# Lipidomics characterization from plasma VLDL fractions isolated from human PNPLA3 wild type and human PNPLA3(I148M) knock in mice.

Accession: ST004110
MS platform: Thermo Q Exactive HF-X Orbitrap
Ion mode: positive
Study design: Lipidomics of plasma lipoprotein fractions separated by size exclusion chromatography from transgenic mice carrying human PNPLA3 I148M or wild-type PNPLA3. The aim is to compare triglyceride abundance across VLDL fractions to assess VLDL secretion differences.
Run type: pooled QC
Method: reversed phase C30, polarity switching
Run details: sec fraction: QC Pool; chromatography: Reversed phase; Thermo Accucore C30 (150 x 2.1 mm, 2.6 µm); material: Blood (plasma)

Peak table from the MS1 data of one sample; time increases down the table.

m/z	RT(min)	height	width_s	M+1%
1007.9402	13.13	3.4e5	6	-
1217.3517	13.13	2.5e5	13	64
1112.2918	13.13	2.0e5	6	-
1189.3392	13.14	8.4e5	18	100
1041.9276	13.14	7.4e5	23	-
1021.8295	13.14	3.0e5	19	-
966.9145	13.14	3.0e5	17	-
1043.9495	13.14	6.4e5	22	-
982.8611	13.14	4.0e5	21	-
770.5597	13.14	3.0e5	17	-
669.6178	13.14	1.9e5	15	-
811.6963	13.15	3.4e5	42	-
395.3548	13.15	2.0e5	7	-
1193.3371	13.15	1.9e5	7	-
1188.3403	13.16	7.7e5	17	-
998.8849	13.16	3.5e5	15	62
981.8580	13.17	5.0e5	22	-
241.0503	13.17	3.6e5	4	-
255.0660	13.17	3.0e5	16	-
1045.9568	13.17	2.7e5	19	60
1007.9420	13.17	2.2e5	13	-
214.2597	13.17	2.0e5	6	-
1094.9619	13.18	3.5e5	8	-
1059.9736	13.19	5.2e5	20	-
554.1749	13.19	2.7e5	25	-
1031.9387	13.19	2.0e5	22	-
432.2794	13.19	2.0e5	15	-
674.6183	13.19	1.9e5	18	-
1003.8405	13.21	2.1e5	22	-
809.6516	13.22	2.6e5	21	-
568.4796	13.22	2.0e5	3	-
554.3922	13.23	1.9e5	8	-
239.1272	13.25	2.2e5	22	-
497.4232	13.26	2.3e5	64	-
585.4757	13.26	2.1e5	23	-
748.6818	13.27	1.9e5	12	-
227.0347	13.28	2.0e5	23	-
800.2309	13.29	7.1e5	14	-
517.2553	13.29	3.0e5	17	-
684.6104	13.30	4.7e5	69	-
802.2296	13.30	4.1e5	13	-
567.4759	13.30	3.3e5	20	-
787.6894	13.30	3.1e5	8	-
761.6921	13.31	2.0e5	13	-
780.2170	13.33	2.4e5	4	-
793.0638	13.33	2.1e5	10	-
786.6852	13.35	5.2e5	19	-
786.7088	13.35	2.6e5	15	-
763.7014	13.35	2.3e5	4	-
744.5527	13.36	5.0e5	17	40
553.3887	13.36	4.0e5	29	-
793.0672	13.36	2.9e5	4	-
637.6231	13.36	2.7e5	15	-
246.2422	13.36	2.5e5	11	-
266.1722	13.36	2.5e5	10	-
523.4510	13.36	2.2e5	15	-
547.5049	13.36	2.0e5	16	-
505.5084	13.37	3.2e5	28	-
302.5555	13.37	2.6e5	4	-
780.2099	13.37	2.5e5	4	-
282.2785	13.37	1.9e5	24	-
647.5580	13.38	3.4e5	12	-
443.1821	13.38	2.6e5	13	-
522.5066	13.38	2.3e5	5	-
1051.3728	13.39	3.9e5	13	-
719.6483	13.39	3.6e5	18	-
1207.2915	13.39	3.1e5	5	-
266.1470	13.39	1.9e5	13	-
1053.3725	13.39	1.9e5	4	-
577.5115	13.40	3.5e5	14	-
415.2104	13.40	2.2e5	4	-
537.4304	13.40	2.1e5	11	-
628.1937	13.40	2.0e5	9	-
758.0932	13.41	4.8e5	3	-
717.6129	13.41	2.2e5	14	-
802.2419	13.42	4.4e5	4	-
1052.3711	13.42	3.3e5	11	-
818.6044	13.42	2.8e5	10	-
504.1073	13.42	2.5e5	2	-
384.3253	13.42	2.0e5	15	-
785.1886	13.42	3.6e5	3	-
688.5196	13.43	4.6e5	7	-
322.2945	13.43	3.3e5	21	-
302.5516	13.43	3.1e5	2	-
214.2407	13.43	3.1e5	4	-
399.2499	13.43	2.3e5	6	-
302.5600	13.44	7.3e5	4	-
785.2728	13.44	3.6e5	6	-
549.5352	13.44	2.9e5	7	-
759.6715	13.45	8.1e5	13	-
214.2543	13.45	5.9e5	7	-
926.2844	13.45	3.3e5	9	-
215.1250	13.45	2.4e5	3	-
517.2551	13.45	2.4e5	6	-
705.6356	13.45	2.3e5	7	-
759.1172	13.46	8.0e5	6	-
759.3481	13.46	6.4e5	7	-
758.0706	13.46	6.2e5	3	-
439.3814	13.46	3.7e5	7	-
244.1903	13.46	2.8e5	17	-
